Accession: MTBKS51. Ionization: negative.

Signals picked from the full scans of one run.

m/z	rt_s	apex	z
103.921	4	1.2e1	-
160.897	5	7.1e0	-
134.863	6	8.1e0	-
206.970	7	1.6e1	-
469.744	7	4.1e0	-
352.847	8	1.1e1	-
102.947	9	2.6e1	-
178.977	9	1.0e1	-
178.846	9	4.1e0	-
118.990	10	1.1e1	-
336.794	10	4.1e0	-
117.934	10	4.1e0	-
116.930	12	1.5e1	-
217.856	14	9.1e0	-
134.866	14	5.4e0	-
134.990	15	1.0e1	-
138.012	16	5.1e0	-
132.866	16	4.1e0	-
150.915	17	6.8e0	-
145.940	17	5.1e0	-
100.931	17	4.6e0	-
263.866	18	9.1e0	-
102.945	18	2.3e1	-
173.874	19	1.1e1	-
118.994	19	7.0e0	-
217.862	20	1.0e1	-
128.927	20	5.4e0	-
115.925	20	5.2e0	-
162.895	20	7.1e0	-
134.982	21	1.2e1	-
137.007	21	5.6e1	-
103.917	21	8.1e0	-
180.970	21	4.1e0	-
159.896	22	6.1e0	-
116.927	22	2.1e1	-
183.018	22	1.9e1	-
174.876	22	1.0e1	-
112.980	23	5.1e0	-
105.931	24	4.1e0	-
278.859	24	4.1e0	-
134.988	25	1.1e1	-
229.013	25	5.1e0	-
134.858	26	7.1e0	-
174.877	27	4.1e0	-
103.920	27	1.4e1	-
218.868	29	7.2e0	-
117.930	30	5.1e0	-
190.921	30	1.3e1	-
180.971	30	4.1e0	-
146.933	31	1.2e1	-
173.866	31	1.1e1	-
162.979	31	1.1e1	-
134.988	32	1.1e1	-
190.926	33	1.6e1	-
102.948	33	2.7e1	-
136.866	36	4.1e0	-
173.868	36	1.1e1	-
160.891	36	6.1e0	-
252.828	36	4.1e0	-
307.844	38	1.0e1	-
146.942	38	1.5e1	-
162.980	40	2.2e1	-
206.972	40	3.3e1	-
118.992	40	2.0e1	-
134.988	40	1.7e1	-
173.872	40	1.3e1	-
443.886	43	2.2e1	-
764.813	43	6.1e1	-
1004.762	43	6.1e1	-
862.815	43	5.9e1	-
859.826	43	5.3e1	-
893.786	43	4.7e1	-
572.841	43	4.3e1	-
1118.721	43	4.1e1	-
544.857	43	2.3e1	-
788.787	43	2.0e1	-
1014.757	43	1.9e1	-
617.889	44	6.2e1	-
728.867	44	5.4e1	-
650.841	44	4.6e1	-
228.965	44	4.3e1	-
1119.758	44	3.7e1	-
175.962	44	3.7e1	-
1020.743	44	3.6e1	-
444.886	44	3.2e1	-
1350.706	44	2.6e1	-
306.913	44	1.8e1	-
918.728	44	1.7e1	-
1462.685	44	1.6e1	-
620.859	44	3.6e1	-
549.846	44	3.0e1	-
800.783	44	2.0e1	-
406.907	45	3.6e1	-
118.966	45	3.6e1	-
1360.312	48	5.4e1	-
1331.349	48	4.9e1	-
500.770	52	5.4e1	-
128.033	53	6.2e1	-
102.055	53	5.2e1	-
124.982	53	4.6e1	-
804.890	53	3.9e1	-
225.927	53	1.1e1	-
687.967	54	1.0e1	-
154.000	54	3.5e1	-
360.716	54	2.4e1	-
299.026	55	3.6e1	-
839.879	55	1.8e1	-
336.814	55	4.1e1	-
103.920	55	3.0e1	-
338.819	55	1.3e1	-
195.904	56	3.9e1	-
149.913	56	2.9e1	-
267.070	57	6.3e1	-
126.906	57	6.0e1	-
261.070	57	5.7e1	-
259.019	57	5.0e1	-
957.062	57	4.5e1	-
779.046	57	3.2e1	-
129.018	57	5.5e1	-
280.032	57	5.1e1	-
189.003	58	5.9e1	-
938.005	58	5.7e1	-
275.974	58	5.1e1	-
535.031	58	4.7e1	-
165.908	58	4.6e1	-
426.026	58	4.1e1	-
113.028	58	3.8e1	-
362.713	59	3.5e1	-
103.918	59	2.4e1	-
318.742	60	3.7e1	-
705.959	60	1.8e1	-
649.014	60	1.4e1	-
612.948	61	5.7e1	-
226.804	61	3.0e1	-
336.818	61	2.9e1	-
703.943	61	2.8e1	-
224.803	61	2.5e1	-
604.015	62	3.3e1	-
715.905	62	1.7e1	-
142.997	62	5.0e1	-
639.053	62	1.0e1	-
535.025	63	4.9e1	-
368.817	63	2.3e1	-
549.029	63	1.8e1	-
406.764	63	1.7e1	-
286.798	63	1.6e1	-
595.888	63	1.4e1	-
129.015	63	2.1e1	-
259.022	64	1.8e1	-
261.069	64	2.4e1	-
286.805	64	2.3e1	-
145.012	64	1.9e1	-
116.006	64	1.7e1	-
572.985	64	1.3e1	-
107.991	64	1.2e1	-
617.959	65	2.8e1	-
149.041	65	1.4e1	-
117.016	65	8.0e0	-
399.924	66	1.4e1	-
306.074	67	2.1e1	-
183.015	67	1.5e1	-
566.146	68	3.3e1	-
424.013	68	4.2e1	-
277.869	68	8.1e0	-
643.175	69	3.6e1	-
179.061	69	1.3e1	-
602.141	69	1.0e1	-
177.027	69	9.1e0	-
479.946	70	6.1e0	-
322.851	71	1.6e1	-
362.971	71	9.8e0	-
540.046	71	9.1e0	-
103.920	71	6.3e0	-
129.016	71	1.4e1	-
188.998	71	1.3e1	-
323.896	72	1.9e1	-
337.068	72	1.7e1	-
112.985	72	2.2e1	-
604.983	72	1.0e1	-
325.900	73	2.2e1	-
134.864	73	1.6e1	-
643.161	73	5.3e1	-
403.964	73	2.8e1	-
364.855	73	1.4e1	-
111.008	73	1.0e1	-
179.053	73	1.0e1	-
401.945	74	3.5e1	-
341.104	74	3.1e1	-
371.937	74	1.2e1	-
174.012	74	1.1e1	-
117.931	74	6.1e0	-
617.942	75	1.4e1	-
183.010	76	1.5e1	-
134.874	76	8.6e0	-
741.135	76	7.8e0	-
119.032	77	8.1e0	-
162.938	77	1.3e1	-
247.832	77	7.7e0	-
557.948	78	5.7e1	1
781.218	78	5.6e1	1
522.970	78	4.6e1	-
474.931	78	1.9e1	-
295.897	78	1.0e1	-
566.051	78	2.7e1	-
297.925	78	2.6e1	-
520.939	78	1.9e1	-
152.892	78	1.6e1	-
107.992	78	6.1e0	-
503.164	79	2.4e1	-
142.999	79	8.1e0	-
122.894	79	1.0e1	-
142.994	80	1.0e1	-
145.058	80	9.1e0	-
684.014	80	4.1e0	-
438.016	81	2.7e1	-
566.058	81	2.9e1	-
129.021	81	6.2e0	-
617.930	82	1.1e1	-
137.008	82	4.9e1	-
116.925	83	1.2e1	-
167.020	83	5.2e1	-
397.946	83	2.0e1	-
146.045	84	1.8e1	-
145.061	84	1.3e1	-
391.985	84	9.8e0	-
497.932	84	6.3e0	-
338.066	85	6.2e1	-
230.951	85	3.5e1	-
404.035	85	3.4e1	-
328.054	85	3.4e1	-
802.987	85	2.1e1	-
356.991	85	1.8e1	-
145.010	85	1.3e1	-
177.031	86	2.8e1	-
310.042	86	2.2e1	-
839.966	86	1.2e1	-
699.062	86	1.1e1	-
424.013	86	1.1e1	-
689.065	86	5.6e1	-
706.049	86	4.4e1	-
135.056	86	2.0e1	-
153.067	86	1.3e1	-
764.025	87	3.6e1	-
1050.082	87	1.8e1	-
996.140	87	2.5e1	-
177.036	87	2.2e1	-
698.074	87	1.6e1	-
242.075	87	1.2e1	-
1048.110	88	3.4e1	-
1049.071	88	1.6e1	-
788.018	88	1.2e1	-
1061.088	88	8.2e0	-
720.021	88	6.0e1	-
493.950	88	5.7e1	-
1160.065	88	3.0e1	-
1386.153	88	2.7e1	-
853.948	88	2.3e1	-
817.965	89	2.5e1	-
763.076	89	2.3e1	-
723.037	89	1.6e1	-
1118.016	89	1.5e1	-
441.994	89	1.3e1	-
1075.032	89	1.0e1	-
1079.051	89	4.9e1	1
1818.094	89	2.7e1	-
354.050	89	2.4e1	-
969.159	89	2.1e1	-
1056.113	90	6.3e1	-
455.984	90	5.4e1	-
1384.157	90	5.4e1	1
745.053	90	5.0e1	-
606.873	90	2.8e1	-
1081.096	90	2.1e1	-
555.916	90	1.5e1	-
778.955	90	1.3e1	-
1474.045	90	1.1e1	-
638.094	90	5.1e1	-
1425.122	90	4.9e1	1
760.008	90	4.1e1	-
1437.106	90	3.5e1	-
508.904	90	3.3e1	-
765.991	90	2.5e1	-
840.120	90	2.4e1	-
1058.113	90	2.4e1	-
1439.111	90	2.3e1	-
722.044	90	1.8e1	-
745.066	91	5.4e1	-
1115.036	91	4.5e1	-
1059.082	91	3.0e1	-
840.135	91	2.5e1	-
452.951	91	2.2e1	-
744.021	91	1.4e1	-
1418.114	91	1.4e1	-
168.889	91	1.3e1	-
520.083	91	3.2e1	-
1101.038	91	2.5e1	-
1410.149	91	9.1e0	-
767.969	92	4.7e1	-
1155.016	92	2.8e1	-
541.045	92	2.7e1	-
742.024	92	5.5e1	-
899.079	92	5.1e1	-
493.941	92	3.1e1	-
134.971	92	1.6e1	-
116.924	92	9.7e0	-
743.024	93	4.9e1	-
475.939	93	4.4e1	-
428.946	93	4.3e1	-
346.817	93	2.9e1	-
552.050	93	1.9e1	-
1459.088	93	1.2e1	-
761.010	94	3.8e1	-
1076.075	94	1.4e1	-
1153.002	94	5.0e1	-
765.965	94	3.6e1	-
1099.053	94	2.5e1	-
410.940	94	2.0e1	-
526.909	94	1.8e1	-
179.882	94	1.2e1	-
229.018	94	1.1e1	-
508.901	95	4.2e1	-
117.016	95	1.8e1	-
905.886	95	1.3e1	-
266.896	95	1.2e1	-
821.159	95	1.2e1	-
152.891	95	1.9e1	-
663.063	95	9.1e0	-
119.034	95	8.1e0	-
195.975	96	5.9e1	-
1135.010	96	5.3e1	-
565.038	96	4.1e1	-
1139.991	96	3.9e1	-
760.992	96	2.2e1	-
340.014	96	1.3e1	-
196.036	96	8.7e0	-
766.979	96	2.6e1	-
509.905	96	1.9e1	-
128.932	96	1.7e1	-
799.997	96	1.3e1	-
782.953	96	1.0e1	-
835.960	97	4.5e1	-
163.059	97	2.4e1	-
838.968	97	2.3e1	-
168.887	97	2.3e1	-
1143.996	97	1.8e1	-
1460.118	97	1.5e1	-
640.100	97	1.1e1	-
261.005	97	3.1e1	-
101.024	97	2.4e1	-
606.873	98	4.7e1	-
1528.003	98	4.5e1	-
774.973	98	3.5e1	-
852.938	98	3.1e1	-
493.948	98	2.8e1	-
1208.951	98	2.6e1	-
872.935	98	2.2e1	-
780.964	98	1.9e1	-
360.138	98	1.9e1	-
1125.018	98	1.8e1	-
1250.207	98	1.4e1	-
1525.993	98	3.5e1	1
1127.005	98	3.1e1	-
320.955	98	3.0e1	-
1513.036	98	2.0e1	-
477.944	98	2.0e1	-
762.974	98	1.4e1	-
483.908	98	1.3e1	-
1475.092	98	1.2e1	-
869.935	99	5.7e1	-
1076.087	99	5.4e1	-
836.971	99	5.2e1	-
1137.001	99	4.2e1	-
565.051	99	3.3e1	-
1488.025	99	3.1e1	1
1154.992	99	2.6e1	-
692.005	99	5.5e1	-
1102.029	99	4.5e1	-
145.048	99	2.6e1	-
1078.086	99	2.4e1	-
818.997	99	1.8e1	-
734.076	99	1.8e1	-
807.933	99	1.7e1	-
879.115	99	1.6e1	-
1120.015	99	1.5e1	-
360.531	99	1.5e1	-
775.970	99	1.2e1	-
761.951	99	1.2e1	-
801.019	99	1.1e1	-
1098.069	100	5.3e1	1
820.147	100	3.3e1	-
1093.125	100	3.3e1	-
762.113	100	2.9e1	-
134.977	100	2.6e1	-
814.026	100	1.6e1	-
119.036	100	1.4e1	-
359.227	100	6.0e1	-
1140.011	100	5.8e1	1
851.929	100	4.8e1	-
661.057	100	4.3e1	-
346.817	100	3.5e1	-
